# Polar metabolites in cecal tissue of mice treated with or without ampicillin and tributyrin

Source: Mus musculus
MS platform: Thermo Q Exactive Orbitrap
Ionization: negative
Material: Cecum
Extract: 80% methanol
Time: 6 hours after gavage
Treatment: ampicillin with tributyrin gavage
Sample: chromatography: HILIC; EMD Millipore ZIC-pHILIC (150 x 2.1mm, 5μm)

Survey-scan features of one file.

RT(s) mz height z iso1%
1670 61.008 7.1e4 - -
1672 114.936 9.3e4 - -
1672 206.929 4.8e4 - -
1674 149.995 5.0e4 - -
1676 61.008 8.1e4 - -
1676 99.020 5.1e4 - -
1678 107.036 3.9e5 - -
1678 109.041 3.2e5 - -
1678 132.057 1.6e5 - -
1678 145.052 1.6e5 - -
1678 73.002 1.1e5 - -
1678 114.936 7.7e4 - -
1678 120.057 7.2e4 - -
1678 91.030 6.7e4 - -
1678 136.052 6.4e4 - -
1678 107.025 6.1e4 - -
1678 157.052 6.0e4 - -
1678 148.052 5.7e4 - -
1678 159.068 4.7e4 - -
1678 130.041 4.6e4 - -
1678 190.054 4.6e4 - -
1678 163.063 4.6e4 - -
1678 131.035 4.6e4 - -
1678 186.079 4.1e4 - -
1678 125.900 4.0e4 - -
1684 296.100 5.8e4 - -
1684 149.994 5.0e4 - -
1686 61.008 1.0e5 - -
1686 122.036 5.2e4 - -
1694 65.014 1.1e5 - -
1694 91.030 9.5e4 - -
1694 121.052 9.0e4 - -
1694 114.936 7.5e4 - -
1694 99.020 7.0e4 - -
1694 108.020 6.8e4 - -
1694 133.052 5.4e4 - -
1694 118.041 4.7e4 - -
1694 131.035 4.3e4 - -
1696 121.030 8.3e4 - -
1696 60.931 4.1e4 - -
1702 88.041 3.8e5 - -
1702 61.008 1.2e5 - -
1702 149.994 6.2e4 - -
1704 73.003 1.0e5 - -
1706 60.978 1.2e5 - -
1708 114.936 7.5e4 - -
1712 135.971 4.1e4 - -
1716 102.056 1.9e5 - -
1716 73.004 9.7e4 - -
1716 114.936 7.4e4 - -
1718 61.008 1.3e5 - -
1720 60.977 1.3e5 - -
1722 109.041 4.0e5 1 4
1722 132.057 2.4e5 - -
1722 110.036 2.1e5 - -
1722 145.052 2.0e5 - -
1722 92.026 1.9e5 - -
1722 125.036 1.7e5 - -
1722 65.014 1.7e5 - -
1722 68.014 1.6e5 - -
1722 121.052 1.5e5 - -
1722 91.030 1.3e5 - -
1722 65.998 1.2e5 - -
1722 134.036 1.1e5 - -
1722 133.052 1.0e5 - -
1722 148.052 1.0e5 - -
1722 120.057 9.8e4 - -
1722 136.052 9.8e4 - -
1722 150.067 8.5e4 - -
1722 123.056 8.3e4 - -
1722 163.063 8.0e4 - -
1722 130.041 7.6e4 - -
1722 138.067 7.4e4 - -
1722 149.994 7.0e4 - -
1722 124.052 6.7e4 - -
1722 157.052 6.5e4 - -
1722 122.036 6.4e4 - -
1722 105.046 6.4e4 - -
1722 186.078 6.2e4 - -
1722 171.068 5.7e4 - -
1722 90.010 5.2e4 - -
1722 60.931 4.8e4 - -
1722 121.041 4.5e4 - -
1724 73.003 1.5e5 - -
1724 61.008 1.3e5 - -
1724 61.055 4.0e4 - -
1727 114.936 7.6e4 - -
1731 66.010 8.1e4 - -
1735 60.931 4.9e4 - -
1737 91.030 1.4e5 - -
1737 65.014 1.2e5 - -
1737 68.014 1.1e5 - -
1737 121.052 9.5e4 - -
1737 171.067 5.9e4 - -
1739 61.008 1.4e5 - -
1739 120.057 8.3e4 - -
1739 133.052 6.9e4 - -
1739 108.020 5.3e4 - -
1741 60.977 1.5e5 - -
1745 145.052 1.3e5 - -
1745 150.067 7.2e4 - -
1745 163.063 6.4e4 - -
1745 124.052 5.9e4 - -
1747 114.936 9.3e4 - -
1751 60.977 1.6e5 - -
1759 61.009 1.5e5 - -
1759 60.978 1.1e5 - -
1759 60.931 5.3e4 - -
1759 115.076 4.9e4 - -
1761 116.960 4.4e4 - -
1771 114.936 1.0e5 - -
1773 61.008 1.5e5 - -
1773 87.045 4.4e4 - -
1777 110.036 2.3e5 - -
1777 132.057 2.0e5 - -
1777 145.052 1.9e5 - -
1777 92.026 1.9e5 - -
1777 65.014 1.6e5 - -
1777 91.030 1.5e5 - -
1777 65.998 1.4e5 - -
1777 121.052 1.4e5 - -
1777 66.010 1.2e5 - -
1777 120.057 1.1e5 - -
1777 118.041 8.9e4 - -
1777 133.052 8.8e4 - -
1777 148.052 8.6e4 - -
1777 108.057 7.2e4 - -
1777 157.052 6.5e4 - -
1777 163.063 6.3e4 - -
1777 122.036 6.0e4 - -
1777 159.068 5.6e4 - -
1777 134.072 5.3e4 - -
1777 186.078 5.1e4 - -
1777 108.020 4.7e4 - -
1777 93.009 4.0e4 - -
1779 69.009 6.2e4 - -
1781 73.003 1.7e5 - -
1781 60.978 1.6e5 - -
1785 101.025 1.6e5 - -
1785 61.008 1.5e5 - -
1787 60.978 1.6e5 - -
1789 114.936 1.3e5 - -
1789 279.233 3.9e4 - -
1793 66.010 1.0e5 - -
1793 159.067 6.4e4 - -
